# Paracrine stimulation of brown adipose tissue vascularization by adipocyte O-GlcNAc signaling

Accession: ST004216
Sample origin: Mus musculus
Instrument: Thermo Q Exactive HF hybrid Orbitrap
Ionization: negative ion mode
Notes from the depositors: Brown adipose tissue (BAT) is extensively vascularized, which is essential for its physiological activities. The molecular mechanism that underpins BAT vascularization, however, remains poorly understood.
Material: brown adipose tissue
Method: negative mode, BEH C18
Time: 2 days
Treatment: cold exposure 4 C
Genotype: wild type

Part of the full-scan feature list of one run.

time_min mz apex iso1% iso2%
0.05 89.0244 4.0e5 - -
0.10 89.0244 4.1e5 - -
0.13 89.0244 3.9e5 - -
0.21 89.0244 3.9e5 - -
0.22 89.0244 4.0e5 - -
0.29 89.0244 3.9e5 - -
0.33 89.0244 3.8e5 - -
0.43 89.0244 4.1e5 - -
0.53 89.0244 3.6e5 - -
0.57 579.0268 3.6e5 17 -
0.58 191.0197 4.2e7 7 1
0.58 274.0249 2.4e6 - -
0.58 333.0268 1.8e6 9 -
0.58 338.9886 1.8e6 6 -
0.58 368.9991 5.3e5 8 -
0.58 332.0304 3.7e5 - -
0.59 133.0143 9.5e7 4 1
0.59 115.0036 1.1e7 5 1
0.59 275.0212 9.9e6 8 1
0.59 78.9590 1.3e6 - -
0.59 96.9602 1.1e7 - -
0.59 356.9897 2.1e6 5 -
0.59 366.0262 1.7e6 8 4
0.59 71.0137 9.0e5 - -
0.59 336.0157 8.3e5 10 -
0.59 102.0559 7.0e5 - -
0.59 393.0436 6.5e5 - -
0.59 98.9558 4.3e5 - -
0.59 85.0294 4.2e5 - -
0.60 96.9695 5.2e7 0 1
0.60 259.0220 3.9e7 6 1
0.60 115.0037 1.2e7 4 1
0.60 132.0303 9.2e6 5 -
0.60 173.0091 4.4e6 7 -
0.60 289.0327 3.4e6 8 2
0.60 519.0510 1.8e6 13 -
0.60 71.0138 8.2e5 - -
0.60 387.0097 5.1e5 - -
0.60 199.0012 3.7e5 - -
0.61 133.0143 9.5e7 0 1
0.61 146.0459 1.9e7 5 1
0.61 194.9464 1.8e7 - -
0.61 176.9359 1.7e7 - -
0.61 78.9590 1.1e7 - -
0.61 356.9992 7.6e6 7 -
0.61 611.1459 5.3e6 21 8
0.61 229.0116 4.6e6 5 2
0.61 147.0299 4.5e6 5 -
0.61 129.0194 3.7e6 5 -
0.61 289.1149 1.8e6 11 -
0.61 230.5295 1.7e6 - -
0.61 102.0560 1.7e6 - -
0.61 462.0662 1.6e6 15 -
0.61 85.0295 1.2e6 5 -
0.61 158.9254 1.1e6 - -
0.61 292.9230 7.3e5 - -
0.61 326.9885 6.9e5 - -
0.61 565.0478 6.7e5 17 -
0.61 171.0064 6.3e5 - -
0.61 224.0232 6.0e5 - -
0.61 241.0117 5.8e5 - -
0.61 244.0225 5.2e5 - -
0.61 387.0920 4.9e5 - -
0.61 265.9972 4.2e5 - -
0.62 124.0073 5.9e7 - -
0.62 96.9696 5.8e7 0 1
0.62 89.0244 5.0e6 - -
0.62 273.0377 3.1e6 9 -
0.62 188.0565 3.0e6 - -
0.62 134.9433 1.7e6 - -
0.62 324.0934 1.5e6 11 -
0.62 606.0738 1.1e6 22 -
0.62 305.0684 8.3e5 - -
0.62 280.0352 8.2e5 - -
0.62 300.0486 7.5e5 - -
0.62 211.0012 7.1e5 - -
0.62 117.0194 6.5e5 - -
0.62 218.0352 6.2e5 - -
0.62 296.0078 6.0e5 - -
0.62 160.0616 5.6e5 - -
0.62 140.0119 5.1e5 - -
0.62 110.9853 4.8e5 - -
0.62 387.1171 4.0e5 - -
0.62 425.0803 3.9e5 - -
0.63 89.0243 2.0e7 8 1
0.63 221.9841 6.6e6 2 1
0.63 384.0369 4.0e6 8 4
0.63 111.0088 3.7e6 - -
0.63 168.0431 1.8e6 - -
0.63 165.0405 1.7e6 4 -
0.63 245.0429 1.2e6 - -
0.63 197.8079 7.5e5 - -
0.63 161.0456 6.0e5 - -
0.63 445.0525 5.7e5 - -
0.63 354.0262 5.2e5 - -
0.63 405.0501 5.2e5 - -
0.63 195.8108 4.9e5 - -
0.63 105.0193 3.5e5 - -
0.64 124.0074 2.5e8 - -
0.64 249.0218 1.7e7 4 7
0.64 145.0619 1.2e7 4 -
0.64 126.0031 1.2e7 2 -
0.64 104.0353 3.3e6 3 -
0.64 215.0327 3.0e6 5 29
0.64 125.0067 2.0e6 - -
0.64 131.0462 1.9e6 6 4
0.64 472.0128 1.8e6 - -
0.64 499.0506 1.7e6 - -
0.64 214.0485 1.6e6 - -
0.64 346.9988 1.2e6 - -
0.64 205.0352 9.5e5 - -
0.64 307.0731 8.2e5 - -
0.64 125.0044 7.6e5 - -
0.64 322.0443 7.6e5 - -
0.64 432.0877 6.2e5 - -
0.64 228.0642 5.9e5 - -
0.64 87.0087 3.7e5 - -
0.64 152.9959 3.5e5 - -
0.65 89.0244 4.6e7 4 1
0.65 410.1270 3.9e6 - -
0.65 225.0614 2.5e6 7 -
0.65 381.1100 1.3e6 - -
0.65 252.0544 8.8e5 - -
0.65 383.0893 8.6e5 - -
0.65 242.0797 7.5e5 - -
0.65 292.0719 5.1e5 - -
0.66 89.0244 4.0e7 4 1
0.66 271.0037 6.7e6 3 7
0.66 146.0823 5.5e6 5 -
0.66 285.1123 5.2e6 8 -
0.66 230.0352 2.8e6 - -
0.66 196.0745 1.5e6 - -
0.66 179.0561 1.5e6 6 -
0.66 321.0633 1.4e6 - -
0.66 302.1008 1.2e6 8 -
0.66 258.0744 8.8e5 - -
0.66 127.0513 8.6e5 - -
0.66 256.0494 6.7e5 - -
0.66 250.1294 6.0e5 - -
0.66 74.0247 5.9e5 - -
0.66 198.0716 3.9e5 - -
0.66 245.0470 3.6e5 - -
0.67 187.0419 5.2e7 7 -
0.67 206.1033 7.4e6 7 -
0.67 118.0510 4.1e6 5 -
0.67 125.0107 3.6e6 - -
0.67 277.0733 3.1e6 - -
0.67 181.9661 2.7e6 - -
0.67 286.9776 2.2e6 - -
0.67 115.0209 1.5e6 - -
0.67 243.9659 1.3e6 - -
0.67 215.0721 8.8e5 - -
0.67 183.9632 7.5e5 - -
0.67 244.0631 6.8e5 - -
0.67 131.0826 4.9e5 - -
0.67 162.0772 4.5e5 - -
0.67 292.0581 4.2e5 - -
0.67 108.0125 3.6e5 - -
0.67 146.9831 3.6e5 - -
0.67 174.0884 3.4e5 - -
0.67 189.0576 3.2e7 6 -
0.67 188.0612 8.1e6 - -
0.67 88.0404 5.6e6 4 -
0.67 191.9948 4.4e6 - -
0.67 128.0353 4.2e6 4 -
0.67 323.0284 2.5e6 8 -
0.67 201.0573 1.5e6 - -
0.67 236.0208 1.1e6 - -
0.67 269.0875 9.6e5 - -
0.67 213.0492 9.0e5 9 -
0.67 277.0585 6.9e5 - -
0.67 157.0368 5.4e5 - -
0.67 139.9846 4.9e5 - -
0.67 265.0472 4.4e5 - -
0.68 112.9857 2.7e7 - -
0.68 191.0732 1.1e7 6 -
0.68 154.0623 4.5e6 6 -
0.68 198.0496 4.3e6 5 -
0.68 130.0622 3.5e6 - -
0.68 203.0732 3.3e6 - -
0.68 190.0769 2.8e6 - -
0.68 279.0889 1.4e6 - -
0.68 201.0380 1.1e6 - -
0.68 362.0505 8.7e5 - -
0.68 214.0235 6.6e5 - -
0.68 310.1142 6.4e5 - -
0.68 230.0643 5.0e5 - -
0.68 196.0227 4.1e5 - -
0.68 494.0356 3.8e5 - -
0.68 156.0279 3.7e5 - -
0.69 347.0398 2.8e7 10 1
0.69 103.0401 1.2e7 4 -
0.69 167.0211 9.0e6 6 -
0.69 128.9596 5.3e6 - -
0.69 369.0217 5.1e6 9 -
0.69 171.0276 3.7e6 4 -
0.69 384.9955 2.8e6 8 5
0.69 199.0376 2.2e6 - -
0.69 346.0557 1.4e6 - -
0.69 145.0507 1.4e6 - -
